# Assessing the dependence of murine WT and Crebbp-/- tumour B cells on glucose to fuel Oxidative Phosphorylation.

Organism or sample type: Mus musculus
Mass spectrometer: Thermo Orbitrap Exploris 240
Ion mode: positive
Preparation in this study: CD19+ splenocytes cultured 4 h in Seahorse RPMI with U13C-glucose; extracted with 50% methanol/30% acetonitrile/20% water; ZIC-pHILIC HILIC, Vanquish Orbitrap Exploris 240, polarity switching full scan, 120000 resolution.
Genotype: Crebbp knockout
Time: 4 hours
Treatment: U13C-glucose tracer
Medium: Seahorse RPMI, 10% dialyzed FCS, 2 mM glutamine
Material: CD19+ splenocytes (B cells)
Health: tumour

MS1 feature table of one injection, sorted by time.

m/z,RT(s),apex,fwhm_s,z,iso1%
621.319,790,6.8e4,24,-,-
218.186,791,7.8e4,36,-,-
176.092,791,6.5e4,116,-,-
212.089,792,2.8e5,26,-,-
163.133,792,6.8e4,284,-,-
95.061,797,9.0e5,26,-,-
118.086,798,6.7e5,53,-,-
97.991,798,3.8e5,210,-,-
212.089,798,3.0e5,32,-,-
186.124,800,2.8e5,8,-,-
139.018,800,2.4e5,290,-,-
101.079,802,3.0e5,7,-,-
621.444,804,6.8e4,22,-,-
194.118,805,1.2e6,4,-,-
261.121,805,8.1e4,143,-,-
212.052,805,5.2e4,21,-,-
621.193,806,5.8e4,16,-,-
155.982,809,5.2e4,118,-,-
194.118,814,1.1e6,10,-,-
100.077,814,1.4e5,6,-,-
343.164,814,7.2e4,65,2,26
280.984,814,5.4e4,58,-,-
194.085,822,9.1e5,17,-,-
100.078,823,5.2e4,8,-,-
274.994,824,6.8e4,67,-,-
212.089,826,2.9e5,36,-,-
212.138,826,5.6e4,27,-,-
100.077,827,9.0e4,4,-,-
226.180,828,7.6e4,219,-,-
194.085,829,7.4e5,7,-,-
212.090,829,2.9e5,20,-,-
291.069,829,1.4e5,187,-,-
118.086,830,6.1e5,17,-,-
194.118,831,1.1e6,9,-,-
186.124,832,2.7e5,43,-,-
193.095,836,1.0e5,129,-,-
827.923,836,5.7e4,32,-,-
351.938,837,7.5e4,92,-,-
214.102,839,7.9e4,156,-,-
313.934,839,5.1e4,60,-,-
346.982,840,6.3e4,70,-,-
194.118,841,1.1e6,8,-,-
511.733,841,1.5e5,64,-,-
198.124,842,7.8e4,266,-,-
407.193,842,6.8e4,5,-,-
95.061,844,8.4e5,7,-,-
95.061,849,8.0e5,9,-,-
101.079,849,3.5e5,25,-,-
512.235,849,6.5e4,53,2,33
194.118,850,1.1e6,10,-,-
447.161,850,5.4e4,114,-,-
215.094,853,1.5e5,55,-,-
274.057,854,8.8e4,178,-,-
198.001,854,8.1e4,102,-,-
212.089,856,2.7e5,51,-,-
197.017,856,8.2e4,105,-,-
273.960,857,8.7e4,93,-,-
290.035,858,1.3e5,148,-,-
118.086,858,6.2e5,37,-,-
461.139,858,6.7e4,68,-,-
335.158,859,5.6e4,94,-,-
128.082,860,1.2e5,262,-,-
194.118,861,1.2e6,6,-,-
710.365,862,6.7e4,4,-,-
194.085,863,9.0e5,19,-,-
100.078,865,6.9e4,8,-,-
250.051,866,6.1e5,128,-,-
397.184,866,2.5e5,113,1,12
212.052,867,5.3e4,45,-,-
100.077,868,1.1e5,5,-,-
297.960,868,6.1e4,83,-,-
502.728,869,1.1e5,65,-,-
445.165,870,5.9e5,128,1,15
290.123,870,1.7e5,241,-,-
251.054,870,5.7e4,65,-,-
119.040,871,6.8e4,74,-,-
72.081,871,6.4e4,88,-,-
122.006,872,9.4e4,136,-,-
212.106,872,8.2e4,23,-,-
137.984,872,7.4e4,122,-,-
220.920,872,5.3e4,59,-,-
194.085,873,8.0e5,11,-,-
405.200,873,3.4e5,146,-,-
656.253,873,6.9e4,49,-,-
421.174,874,6.7e4,71,-,-
406.691,875,2.7e5,101,-,-
374.904,875,7.6e4,51,-,-
128.954,876,3.3e5,10,-,-
406.202,877,8.4e4,142,-,-
216.066,877,7.3e4,87,-,-
236.073,878,2.0e5,156,-,-
96.957,878,1.3e5,148,-,-
194.118,880,1.2e6,6,-,-
406.189,880,8.6e5,96,-,-
296.926,881,1.1e5,33,-,-
356.006,881,8.5e4,29,-,-
339.621,881,7.6e4,22,-,-
235.080,882,2.9e5,158,1,13
162.929,882,2.0e5,32,-,-
238.898,882,5.5e4,21,-,-
